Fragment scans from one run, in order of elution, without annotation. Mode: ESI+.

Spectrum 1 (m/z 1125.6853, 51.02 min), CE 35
1067.580 100
1066.627 37
1107.572 32
996.531 9
1068.591 7
1039.674 7
1106.501 7
1097.638 3
1065.593 3
995.579 3
865.490 3
1108.591 2
864.572 2
1038.531 2
950.535 2

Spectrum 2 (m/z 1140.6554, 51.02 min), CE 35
1082.531 100
1122.573 41
1081.566 38
1121.676 14
1083.611 8
1054.519 5
1011.512 5
1123.651 3
1112.643 2
1010.486 2

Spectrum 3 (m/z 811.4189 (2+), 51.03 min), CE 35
736.916 100
680.427 68
736.182 35
666.153 33
679.732 29
1165.391 24
788.542 20
1164.388 15
722.696 15
1222.520 14
1221.529 12
1066.276 9
727.962 9
1065.296 8
666.966 8
793.621 7
723.451 7
1166.482 7
737.879 6
308.179 5
1223.610 5
787.747 4
995.303 4
681.407 4
456.206 4
994.342 3
1067.643 3
657.515 3
713.542 3
439.184 2
538.186 2
583.285 2
671.082 2

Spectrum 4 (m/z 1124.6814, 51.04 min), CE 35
1066.552 100
1065.728 44
1106.585 27
995.540 11
1105.678 10
1067.539 8
1038.579 6
1096.563 4
994.464 3
864.528 3
949.542 3
1107.697 2
863.696 2
1037.563 2
899.548 2

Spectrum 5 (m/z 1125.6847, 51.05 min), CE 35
1067.544 100
1066.498 59
1107.549 28
1106.583 12
996.515 7
995.635 6
1039.566 6
1097.622 4
1068.636 4
1038.652 3
864.488 3
865.502 3
1063.735 2

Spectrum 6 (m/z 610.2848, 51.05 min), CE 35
448.169 100
397.239 95
398.233 26
449.233 23
577.213 22
195.183 18
549.306 16
436.152 14
365.267 14
368.204 12
236.157 9
578.256 9
366.291 6
437.211 4
174.122 3
548.540 3
592.228 3
434.217 3
369.293 3
550.275 3
336.122 3
348.215 3
224.256 2
591.207 2
196.200 2
192.110 2

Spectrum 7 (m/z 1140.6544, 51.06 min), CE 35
1082.484 100
1081.520 71
1122.476 40
1121.496 24
1011.580 5
1010.509 4
1054.606 4
1083.578 4
1053.659 4
1112.503 3
1123.537 2

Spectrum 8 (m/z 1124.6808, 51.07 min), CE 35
1066.542 100
1106.529 27
1065.619 24
1067.632 9
995.544 8
1038.574 6
1096.614 5
864.464 3
1105.512 3
994.555 3
949.503 3
1107.607 2
1062.623 2
899.578 2

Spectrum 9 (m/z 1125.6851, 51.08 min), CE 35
1067.562 100
1107.594 27
1066.505 23
996.492 7
1068.532 5
1039.534 5
1106.761 5
995.478 4
1097.613 3
865.429 3
1063.619 2

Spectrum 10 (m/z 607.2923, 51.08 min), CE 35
547.272 100
548.296 18
395.258 6
575.236 5
579.271 3

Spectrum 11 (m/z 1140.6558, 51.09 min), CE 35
1082.493 100
1081.569 78
1122.488 40
1121.465 28
1083.479 7
1011.574 5
1054.524 4
1010.465 4
1053.458 3
1123.574 3
1112.579 2

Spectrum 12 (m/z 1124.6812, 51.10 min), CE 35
1066.568 100
1065.645 45
1106.566 28
1105.577 8
1038.562 8
995.506 7
1067.656 7
864.319 4
1096.510 4
994.458 3
863.279 2
949.563 2
1037.541 2
1107.668 2
1062.611 2

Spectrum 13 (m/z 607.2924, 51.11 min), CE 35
547.255 100
548.266 18
575.231 6
395.198 4
579.270 3

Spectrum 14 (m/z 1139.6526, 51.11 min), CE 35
1081.449 100
1121.518 39
1082.457 10
1010.395 5
1122.560 4
1053.442 4

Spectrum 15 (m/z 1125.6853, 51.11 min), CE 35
1067.540 100
1066.585 38
1107.606 28
1106.605 8
996.575 7
1068.591 5
995.767 5
1039.596 5
1065.645 4
1097.615 3
865.416 3
1108.667 2
864.501 2
950.569 2

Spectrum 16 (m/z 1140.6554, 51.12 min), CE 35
1082.489 100
1081.565 46
1122.536 39
1121.537 16
1083.456 6
1054.563 5
1011.530 5
1053.520 2
1112.610 2
1123.610 2

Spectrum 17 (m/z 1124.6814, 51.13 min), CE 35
1066.565 100
1065.556 36
1106.561 27
995.578 7
1105.595 7
1038.553 6
1067.561 5
994.474 4
1096.571 3
864.445 3
1037.580 3
949.566 2
863.439 2

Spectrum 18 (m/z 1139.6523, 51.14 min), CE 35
1081.494 100
1121.525 37
1082.552 9
1010.420 5
1053.451 4
1122.569 4
1111.477 2

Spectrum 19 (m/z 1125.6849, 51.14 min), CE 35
1067.611 100
1066.744 64
1107.631 33
1106.682 13
1065.937 9
996.515 8
1039.567 8
995.701 7
1068.668 5
1038.363 4
1097.619 4
864.427 3
865.448 3
1063.623 2
1096.672 2
1108.658 2

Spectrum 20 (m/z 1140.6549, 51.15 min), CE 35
1082.505 100
1081.545 66
1122.535 39
1121.508 23
1011.444 6
1083.518 5
1054.529 5
1010.488 4
1112.592 3
1123.556 3
1111.576 2

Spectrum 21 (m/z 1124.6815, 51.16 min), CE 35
1066.550 100
1065.551 31
1106.583 25
995.520 9
1105.580 6
1067.622 6
1038.655 4
1096.580 4
994.406 3
864.432 3
1037.814 3
949.580 2

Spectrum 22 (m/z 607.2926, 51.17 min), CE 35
547.275 100
548.353 19
575.275 6
579.279 3

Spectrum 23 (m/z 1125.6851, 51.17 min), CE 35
1067.535 100
1107.590 26
1066.491 24
996.526 7
1106.746 5
1068.652 5
1039.478 5
995.700 4
1097.523 4
950.531 2

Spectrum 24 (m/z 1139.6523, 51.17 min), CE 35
1081.496 100
1121.511 40
1082.513 12
1053.494 5
1010.451 5
1122.651 3
1111.607 3

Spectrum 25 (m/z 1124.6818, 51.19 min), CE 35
1066.555 100
1065.652 46
1106.571 28
995.567 9
1105.562 8
1067.571 7
1038.517 6
994.607 5
1096.614 3
864.511 3
1062.665 3
949.457 3
1107.578 2
863.548 2

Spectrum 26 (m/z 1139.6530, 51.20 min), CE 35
1081.473 100
1121.519 36
1082.512 8
1010.420 5
1053.504 4
1122.594 4
1111.617 3

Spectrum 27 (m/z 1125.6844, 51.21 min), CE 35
1067.560 100
1066.651 46
1107.564 28
996.565 8
1106.497 7
995.629 6
1068.612 5
1039.604 5
1065.666 4
1097.639 4
1038.587 3
865.436 3
864.388 2
1063.598 2

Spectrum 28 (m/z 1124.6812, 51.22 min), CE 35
1066.569 100
1065.736 25
1106.643 21
1067.554 10
1105.968 10
995.516 8
1038.615 6
864.402 4
1096.640 4
1107.597 3
949.612 3
1037.824 3
994.398 2
899.405 2
1062.623 2

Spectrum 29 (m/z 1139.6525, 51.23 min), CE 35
1081.491 100
1121.479 36
1082.490 12
1053.477 5
1122.552 4
1010.481 4
1111.514 2

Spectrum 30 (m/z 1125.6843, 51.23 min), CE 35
1066.600 100
1067.546 88
1107.527 26
1106.536 25
1065.856 15
995.594 8
996.573 7
1039.601 6
1038.666 5
864.500 4
1096.533 3
1097.549 3
1068.677 3
865.427 2
949.548 2
950.535 2
994.779 2
899.508 2

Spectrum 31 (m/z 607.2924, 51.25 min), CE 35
547.269 100
548.258 20
575.183 6
579.298 2

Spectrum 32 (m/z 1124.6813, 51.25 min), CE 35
1066.521 100
1065.532 45
1106.592 28
1105.571 10
995.470 8
1067.592 8
1038.512 6
994.469 5
1096.581 5
864.536 3
863.355 3
1037.594 3
1107.642 2

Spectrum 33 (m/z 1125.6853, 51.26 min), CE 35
1066.500 100
1067.560 88
1107.591 24
1106.597 22
996.546 8
995.537 8
1039.642 6
1038.648 4
864.479 4
1097.532 4
1068.513 3
1096.534 3
865.535 2
949.613 2
1063.626 2

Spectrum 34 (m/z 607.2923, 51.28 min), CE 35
547.226 100
548.263 19
575.220 6
579.238 3

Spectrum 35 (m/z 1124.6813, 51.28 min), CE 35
1066.541 100
1106.633 24
1065.515 16
1067.557 9
995.490 7
1105.894 5
1038.540 5
864.459 4
1096.578 3
1062.694 2
1037.665 2

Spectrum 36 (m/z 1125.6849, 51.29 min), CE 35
1067.534 100
1107.623 28
1066.628 22
996.524 8
1068.669 6
1039.728 5
1097.579 4
865.455 3
995.568 3
1108.636 2
900.486 2
1106.774 2

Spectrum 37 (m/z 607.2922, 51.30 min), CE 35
547.293 100
548.313 19
575.305 4
579.232 3
395.240 2

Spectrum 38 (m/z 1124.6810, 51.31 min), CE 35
1066.594 100
1065.672 34
1106.569 24
995.571 10
1105.742 7
1067.574 6
1038.568 5
994.483 3
864.498 3
1096.562 3
949.605 2
899.558 2

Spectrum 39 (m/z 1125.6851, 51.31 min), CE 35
1067.586 100
1107.610 30
1066.770 28
996.545 8
1068.516 7
1066.034 7
1039.556 6
1106.667 4
995.599 3
865.532 3
1097.576 3
1063.619 3
950.557 2
1038.472 2

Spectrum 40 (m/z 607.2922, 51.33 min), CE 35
547.261 100
548.323 17
575.251 5
579.341 2
473.270 2

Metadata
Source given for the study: Spinacia oleracea
Acquired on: LTQ-FT (Thermo Fisher Scientific)
Sample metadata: cultivar: Nihon; treatment: no film; organism: Spinacia oleracea; tissue: leaf
